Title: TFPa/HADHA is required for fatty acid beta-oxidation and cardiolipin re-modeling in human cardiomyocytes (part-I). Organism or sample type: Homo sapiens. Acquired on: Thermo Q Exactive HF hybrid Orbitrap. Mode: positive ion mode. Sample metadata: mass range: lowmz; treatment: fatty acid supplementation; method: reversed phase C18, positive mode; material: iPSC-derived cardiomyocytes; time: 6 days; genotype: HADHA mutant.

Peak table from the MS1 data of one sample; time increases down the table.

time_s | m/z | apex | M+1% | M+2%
711 | 1017.8805 | 2.0e5 | - | -
712 | 210.3120 | 1.6e5 | - | -
712 | 279.1450 | 4.1e5 | - | -
712 | 247.1666 | 2.7e5 | - | -
713 | 809.8153 | 4.3e5 | 17 | -
713 | 579.2927 | 3.6e5 | - | -
713 | 813.7654 | 2.2e5 | 27 | -
713 | 429.2404 | 1.9e5 | - | -
713 | 918.8842 | 2.7e5 | 92 | -
714 | 132.1383 | 9.2e5 | - | -
714 | 149.0303 | 3.5e5 | - | -
714 | 214.0313 | 2.4e5 | - | -
714 | 214.0636 | 1.8e5 | - | -
714 | 892.8689 | 6.8e5 | 65 | 20
714 | 897.8230 | 2.6e5 | 69 | -
714 | 866.8537 | 8.8e5 | 57 | 22
714 | 871.8084 | 3.9e5 | 66 | -
714 | 149.0299 | 3.0e5 | - | -
714 | 593.5864 | 2.6e5 | - | -
714 | 936.9307 | 2.6e5 | - | -
714 | 565.5560 | 1.8e5 | - | -
715 | 752.7278 | 3.4e5 | - | -
715 | 149.0163 | 3.9e5 | - | -
715 | 217.9671 | 1.9e5 | - | -
715 | 196.1591 | 1.7e5 | - | -
716 | 130.1533 | 3.2e5 | - | -
716 | 256.8206 | 3.1e5 | - | -
716 | 214.0338 | 1.7e5 | - | -
716 | 753.7305 | 2.3e5 | - | -
718 | 132.1383 | 1.2e6 | - | -
718 | 822.8273 | 9.0e5 | 69 | -
718 | 1019.8953 | 2.4e5 | - | -
718 | 944.8981 | 1.9e5 | 78 | -
718 | 281.8428 | 1.7e5 | - | -
718 | 988.9264 | 1.7e6 | 69 | 25
718 | 1014.9415 | 8.8e5 | 89 | 29
718 | 993.8825 | 3.8e5 | 86 | -
718 | 190.0499 | 2.0e5 | - | -
718 | 967.8647 | 2.5e5 | 76 | -
719 | 962.9107 | 1.4e6 | 64 | 22
719 | 1059.0026 | 2.4e5 | 70 | -
719 | 1032.9874 | 2.0e5 | 74 | -
719 | 936.8949 | 4.3e5 | 69 | -
720 | 217.9695 | 1.9e5 | - | -
720 | 436.3418 | 2.5e5 | - | -
721 | 1040.9573 | 4.4e5 | 77 | -
721 | 196.8652 | 1.7e5 | - | -
722 | 836.8429 | 2.0e6 | 64 | 18
722 | 149.0304 | 3.7e5 | - | -
722 | 750.5577 | 3.0e5 | 57 | -
722 | 906.9216 | 2.8e5 | - | -
722 | 1092.9691 | 2.4e5 | - | -
722 | 269.2262 | 2.3e5 | - | -
722 | 515.4120 | 1.7e5 | - | -
722 | 391.2981 | 1.6e5 | - | -
722 | 371.2404 | 3.4e5 | - | -
722 | 841.7981 | 2.7e5 | 55 | -
722 | 920.8985 | 2.3e5 | - | -
722 | 946.9140 | 2.2e5 | 38 | -
722 | 201.0582 | 2.1e5 | - | -
722 | 1118.9825 | 1.9e5 | 96 | -
723 | 894.8843 | 1.9e5 | - | -
723 | 130.1647 | 3.5e5 | - | -
724 | 184.9857 | 1.7e5 | - | -
724 | 254.8238 | 2.8e5 | - | -
724 | 1093.9696 | 2.4e5 | - | -
724 | 1043.9751 | 2.3e5 | - | -
724 | 281.8427 | 1.9e5 | - | -
724 | 200.1919 | 1.6e5 | - | -
725 | 1066.9525 | 4.4e5 | 78 | -
725 | 1042.9716 | 1.9e5 | - | -
725 | 1095.0008 | 1.8e5 | - | -
725 | 850.8594 | 8.5e5 | 73 | -
725 | 990.9416 | 6.2e5 | 85 | -
725 | 1016.9580 | 5.7e5 | 59 | -
725 | 450.3578 | 2.8e5 | - | -
725 | 198.8623 | 1.9e5 | - | -
726 | 369.3517 | 6.4e5 | - | -
726 | 964.9257 | 3.1e5 | - | -
726 | 214.9546 | 2.1e5 | - | -
726 | 213.2327 | 1.9e5 | - | -
727 | 130.1659 | 3.3e5 | - | -
727 | 214.1456 | 2.2e5 | - | -
727 | 282.2792 | 2.2e5 | - | -
727 | 214.1144 | 2.0e5 | - | -
727 | 864.8743 | 1.9e6 | 53 | 19
727 | 465.3768 | 2.3e5 | - | -
727 | 934.9515 | 2.2e5 | - | -
728 | 224.2007 | 2.0e5 | - | -
728 | 214.0739 | 5.6e5 | - | -
728 | 279.1358 | 3.0e5 | - | -
730 | 237.0767 | 1.8e5 | - | -
730 | 878.8902 | 1.1e6 | 51 | -
730 | 663.4539 | 3.7e5 | - | -
730 | 1094.9804 | 3.2e5 | 82 | -
730 | 195.1858 | 2.3e5 | - | -
730 | 506.4205 | 1.6e5 | - | -
730 | 279.1735 | 6.6e5 | - | -
730 | 135.0838 | 6.6e5 | - | -
730 | 532.4392 | 6.2e5 | 35 | -
730 | 121.0285 | 5.9e5 | - | -
730 | 338.3416 | 5.8e5 | - | -
730 | 480.3957 | 5.7e5 | - | -
730 | 436.3255 | 1.9e5 | - | -
730 | 371.1626 | 1.8e5 | - | -
730 | 138.1277 | 1.6e5 | - | -
730 | 751.5606 | 1.6e5 | - | -
730 | 136.1121 | 1.6e5 | - | -
731 | 130.1540 | 3.5e5 | - | -
731 | 1092.9667 | 1.9e5 | - | -
732 | 892.9055 | 1.5e6 | 53 | 22
732 | 214.1018 | 1.3e6 | - | -
732 | 212.0743 | 4.6e5 | - | -
733 | 214.1479 | 2.3e5 | - | -
733 | 210.3150 | 2.0e5 | - | -
733 | 133.1417 | 1.6e5 | - | -
734 | 906.9211 | 6.7e5 | 56 | -
734 | 130.1534 | 3.5e5 | - | -
734 | 130.1668 | 1.8e5 | - | -
734 | 149.0165 | 5.7e5 | - | -
734 | 217.9673 | 1.9e5 | - | -
734 | 297.2903 | 1.7e5 | - | -
734 | 228.1961 | 1.6e5 | - | -
735 | 920.9367 | 6.8e5 | 69 | 27
735 | 214.0738 | 5.1e5 | - | -
736 | 214.1087 | 3.5e5 | - | -
736 | 142.0040 | 2.5e5 | - | -
736 | 214.1122 | 2.0e5 | - | -
736 | 339.3454 | 1.7e5 | - | -
737 | 934.9521 | 3.2e5 | - | -
737 | 282.1675 | 2.3e5 | - | -
737 | 750.5581 | 2.3e5 | - | -
737 | 501.4082 | 2.3e5 | - | -
737 | 241.2220 | 2.1e5 | - | -
737 | 494.4114 | 1.9e5 | - | -
737 | 196.1447 | 1.7e5 | - | -
738 | 367.3358 | 9.8e5 | 29 | -
738 | 948.9667 | 3.7e5 | 70 | -
738 | 1042.9886 | 3.2e5 | - | -
738 | 137.0710 | 2.1e5 | - | -
738 | 210.0584 | 2.1e5 | - | -
739 | 1101.0102 | 9.2e5 | 90 | 34
739 | 214.1053 | 5.7e5 | - | -
739 | 214.0335 | 2.0e5 | - | -
739 | 142.9963 | 2.0e5 | - | -
739 | 315.2101 | 3.1e5 | - | -
739 | 210.3131 | 2.1e5 | - | -
739 | 280.1534 | 1.8e5 | - | -
739 | 151.0303 | 1.8e5 | - | -
740 | 214.0775 | 1.5e6 | - | -
740 | 279.1410 | 6.6e5 | - | -
740 | 149.0164 | 4.9e5 | - | -
740 | 130.1532 | 4.7e5 | - | -
740 | 339.2360 | 2.2e5 | - | -
740 | 279.1450 | 6.0e5 | - | -
740 | 301.1946 | 4.1e5 | - | -
740 | 214.0307 | 5.8e5 | - | -
740 | 1101.0662 | 3.5e5 | - | -
740 | 448.3507 | 1.8e5 | - | -
741 | 1129.0986 | 1.4e6 | 82 | 36
741 | 1072.0153 | 4.2e5 | 75 | -
741 | 161.1323 | 3.6e5 | - | -
741 | 175.1482 | 3.3e5 | - | -
741 | 142.0040 | 3.0e5 | - | -
741 | 216.0945 | 9.2e5 | - | -
741 | 214.0739 | 6.5e5 | - | -
742 | 217.0885 | 9.5e5 | - | -
742 | 130.1616 | 8.1e5 | - | -
742 | 214.0700 | 3.5e5 | - | -
742 | 200.1919 | 1.9e5 | - | -
742 | 132.1383 | 1.4e6 | - | -
742 | 214.1460 | 5.7e5 | - | -
743 | 135.0838 | 5.9e5 | - | -
744 | 279.1735 | 5.6e5 | - | -
744 | 213.2308 | 2.4e5 | - | -
744 | 217.9686 | 1.9e5 | - | -
744 | 229.1088 | 3.6e5 | - | -
744 | 130.1675 | 1.7e5 | - | -
745 | 136.1121 | 1.8e5 | - | -
745 | 238.2127 | 1.7e5 | - | -
745 | 352.2483 | 2.1e6 | - | -
745 | 121.0285 | 5.5e5 | - | -
745 | 130.1537 | 4.1e5 | - | -
745 | 502.3162 | 3.8e5 | 42 | -
745 | 158.1539 | 2.8e5 | - | -
745 | 371.3157 | 2.8e5 | - | -
745 | 357.1476 | 2.1e5 | - | -
745 | 253.2410 | 2.0e5 | - | -
745 | 167.1544 | 1.8e5 | - | -
745 | 339.3455 | 1.7e5 | - | -
745 | 252.2279 | 1.6e5 | - | -
746 | 279.1358 | 2.5e5 | - | -
746 | 602.5174 | 1.9e5 | - | -
746 | 371.1629 | 1.9e5 | - | -
747 | 167.0339 | 1.6e6 | - | -
747 | 415.2116 | 3.9e5 | - | -
747 | 501.4084 | 2.4e5 | - | -
747 | 184.9858 | 1.8e5 | - | -
747 | 283.2744 | 6.6e5 | - | -
747 | 210.3122 | 1.9e5 | - | -
